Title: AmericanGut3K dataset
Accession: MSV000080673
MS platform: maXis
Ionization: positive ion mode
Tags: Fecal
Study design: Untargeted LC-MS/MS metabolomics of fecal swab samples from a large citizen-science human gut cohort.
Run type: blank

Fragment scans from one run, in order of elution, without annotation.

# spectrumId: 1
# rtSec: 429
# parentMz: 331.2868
#m/z	height
85.1061	200
95.0887	163
105.9930	237
125.1343	219
137.1302	188
141.1647	150
187.8790	150
221.2338	156
227.2159	344
239.2374	907
272.8801	331
312.3243	563
313.2747	1000
329.2059	194

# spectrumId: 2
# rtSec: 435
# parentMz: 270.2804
#m/z	height
85.1015	53
97.1018	62
131.1024	51
147.1175	49
159.1563	39
208.1777	71
251.1982	43
252.2700	55
270.2811	1000

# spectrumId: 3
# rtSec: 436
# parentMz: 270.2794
#m/z	height
88.0653	38
270.2764	1000

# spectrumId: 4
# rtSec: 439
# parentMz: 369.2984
#m/z	height
81.0710	97
93.0351	100
137.1378	80
167.1357	110
172.0827	67
181.1621	80
183.1941	130
269.2694	70
278.1455	117
339.3170	87
346.1907	70
365.3507	53
367.7372	73
369.2937	1000

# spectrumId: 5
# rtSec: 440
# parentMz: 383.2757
#m/z	height
79.9926	54
113.9639	54
127.1195	60
128.1085	44
143.0156	157
144.0121	66
187.1664	72
248.2001	50
303.0026	70
313.1930	54
326.7997	70
338.3299	60
381.3344	155
383.2795	1000

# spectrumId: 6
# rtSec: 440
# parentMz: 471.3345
#m/z	height
79.0641	600
99.0810	625
114.9658	975
117.0887	550
126.0242	550
171.0127	675
179.0527	800
190.9014	700
194.9291	600
198.8282	575
433.2996	450
453.9473	625
456.2985	650
468.4076	1000

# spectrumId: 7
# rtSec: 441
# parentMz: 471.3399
#m/z	height
133.0828	500
168.8658	370
175.1310	413
184.9411	370
196.8915	479
235.9675	500
236.9696	457
262.8507	435
283.2805	479
307.1129	805
385.1505	479
452.2333	391
467.3683	1000
468.4313	479

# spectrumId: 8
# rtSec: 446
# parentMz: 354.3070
#m/z	height
85.0995	145
93.0363	92
95.0174	177
95.0885	102
99.0606	109
117.0737	160
131.0900	194
313.2895	237
331.2511	111
331.3005	1000
332.3009	177
338.3418	228
349.3098	104
350.3151	196

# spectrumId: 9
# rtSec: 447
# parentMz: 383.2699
#m/z	height
90.9751	513
100.0741	594
123.0830	783
128.1044	567
184.2046	486
268.2932	1000
314.1279	649
324.3316	622
324.7863	729
327.3322	540
338.2315	649
338.3370	459
380.9005	486
381.3309	865

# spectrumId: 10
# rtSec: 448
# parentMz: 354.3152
#m/z	height
75.0253	95
85.1030	127
103.0566	116
117.0738	136
131.0920	234
148.1148	133
189.1300	113
313.2927	266
331.3020	1000
332.3046	318
333.3128	133
338.3403	124
349.3148	237
354.3174	592

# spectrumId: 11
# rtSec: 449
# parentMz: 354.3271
#m/z	height
75.0268	216
93.0363	126
95.0152	236
109.1036	147
117.0819	121
131.0891	121
147.0912	161
285.2628	164
313.2832	239
314.2979	138
331.3034	1000
332.3077	437
349.3217	172
350.3181	141

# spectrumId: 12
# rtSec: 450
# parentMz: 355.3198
#m/z	height
75.0264	375
95.0161	176
99.0655	169
117.0736	130
131.0907	153
147.0876	169
163.1153	116
313.2925	312
315.2852	113
331.3031	1000
332.3084	482
338.3384	136
350.3163	186
353.3593	123

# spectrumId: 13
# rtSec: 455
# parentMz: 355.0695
#m/z	height
75.0245	167
77.0051	361
86.0499	135
95.0162	247
99.0687	153
117.0723	156
131.0856	260
132.0894	194
313.2877	201
331.3029	1000
332.3052	264
349.3141	229
350.3183	177
353.2782	208

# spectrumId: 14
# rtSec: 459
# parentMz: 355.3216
#m/z	height
83.0902	81
95.0176	181
147.0846	96
295.2969	110
302.1578	104
313.3072	200
314.2931	148
314.3427	85
331.3026	1000
332.3086	349
336.3296	125
340.3527	98
353.2866	94
355.3190	87

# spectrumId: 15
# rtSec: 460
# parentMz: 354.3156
#m/z	height
75.0248	133
85.0993	142
95.0139	212
107.0564	109
117.0732	127
119.0513	106
122.0737	130
135.0870	282
149.1000	109
314.2958	151
331.2405	121
331.3003	1000
332.3027	170
333.2987	215

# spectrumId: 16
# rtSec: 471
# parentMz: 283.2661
#m/z	height
85.0266	647
97.1053	647
107.0515	686
122.1057	490
127.0679	471
190.8773	451
191.8751	588
203.8865	471
208.8839	490
218.8694	549
242.2427	431
254.1654	510
259.8978	1000
281.2436	490

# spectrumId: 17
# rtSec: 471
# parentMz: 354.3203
#m/z	height
75.0264	272
79.0206	106
83.0868	172
93.0365	209
95.0154	275
97.1035	106
103.0601	200
107.0507	109
111.0461	122
331.3000	1000
337.2739	112
338.3445	144
349.3107	312
354.3176	659

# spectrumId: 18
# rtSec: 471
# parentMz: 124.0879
#m/z	height
123.0923	53
124.0356	176
124.0880	1000

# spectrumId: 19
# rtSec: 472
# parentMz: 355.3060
#m/z	height
75.0267	172
77.0088	103
95.0140	187
99.0686	75
107.0538	79
117.0754	159
147.0836	191
291.1712	79
310.3264	88
313.2931	343
314.2892	195
331.3017	1000
332.3058	212
349.3111	157

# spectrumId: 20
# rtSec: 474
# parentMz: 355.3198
#m/z	height
97.0322	82
97.1003	107
114.0816	91
147.0838	135
149.0262	82
156.1456	107
285.0072	124
313.2933	228
326.8297	80
330.8260	82
331.3027	1000
332.2956	96
349.3229	121
355.3173	107

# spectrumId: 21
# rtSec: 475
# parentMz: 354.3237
#m/z	height
77.0056	70
78.0377	43
111.1184	59
117.0727	136
131.0887	65
273.1934	40
310.3221	72
313.2925	228
314.2929	62
330.8292	49
331.3021	1000
332.3084	125
349.3134	140
354.3199	444

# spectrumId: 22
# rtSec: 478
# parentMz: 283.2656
#m/z	height
81.0695	56
83.0508	60
85.1061	73
97.0642	90
113.1338	49
116.9728	58
141.1281	49
143.1054	49
199.1714	43
227.2032	75
242.2424	45
255.2428	70
268.9587	45
283.2625	1000

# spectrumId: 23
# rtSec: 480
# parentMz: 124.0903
#m/z	height
84.0450	39
90.9492	32
124.0878	1000

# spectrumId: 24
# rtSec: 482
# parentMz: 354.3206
#m/z	height
75.0249	61
77.0085	59
81.0734	47
95.0193	120
117.0737	160
149.0999	99
313.2882	285
314.2970	90
331.2580	72
331.3055	1000
332.3087	181
349.3148	199
350.3093	97
354.3201	600

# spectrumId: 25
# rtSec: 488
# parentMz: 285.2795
#m/z	height
83.0880	119
84.0894	73
85.1017	99
87.0507	119
89.0608	76
93.0702	68
97.0677	78
102.0942	78
123.1144	68
181.1588	71
203.1812	78
229.2258	144
283.2613	139
285.2837	1000

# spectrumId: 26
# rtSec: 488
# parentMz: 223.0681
#m/z	height
119.0875	603
125.0585	276
131.9517	431
137.9653	345
155.9728	1000
156.9821	742
159.9506	328
177.9549	293
209.0090	793
214.1479	293

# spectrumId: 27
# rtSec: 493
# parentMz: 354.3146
#m/z	height
75.0262	164
95.0170	108
97.0144	71
105.0324	87
118.0766	87
131.0896	162
296.2793	71
313.2867	145
314.2928	91
331.3031	1000
332.1702	67
332.3046	351
349.3063	134
354.3164	416

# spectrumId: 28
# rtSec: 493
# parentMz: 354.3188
#m/z	height
75.0272	110
77.0072	101
85.1013	62
95.0155	98
117.0713	66
121.0706	63
131.0878	101
135.0848	62
313.2892	210
331.3024	1000
332.2971	119
349.3136	109
350.3134	95
354.3207	687

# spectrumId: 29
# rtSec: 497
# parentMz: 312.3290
#m/z	height
104.0939	61
105.0609	45
114.0920	128
116.1105	45
123.1005	49
149.1280	51
158.0723	47
191.1021	61
221.8803	53
225.0396	45
234.8833	51
257.1467	53
310.3089	59
312.3279	1000

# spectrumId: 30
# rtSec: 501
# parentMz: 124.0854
#m/z	height
123.0911	63
124.0419	193
124.0865	1000
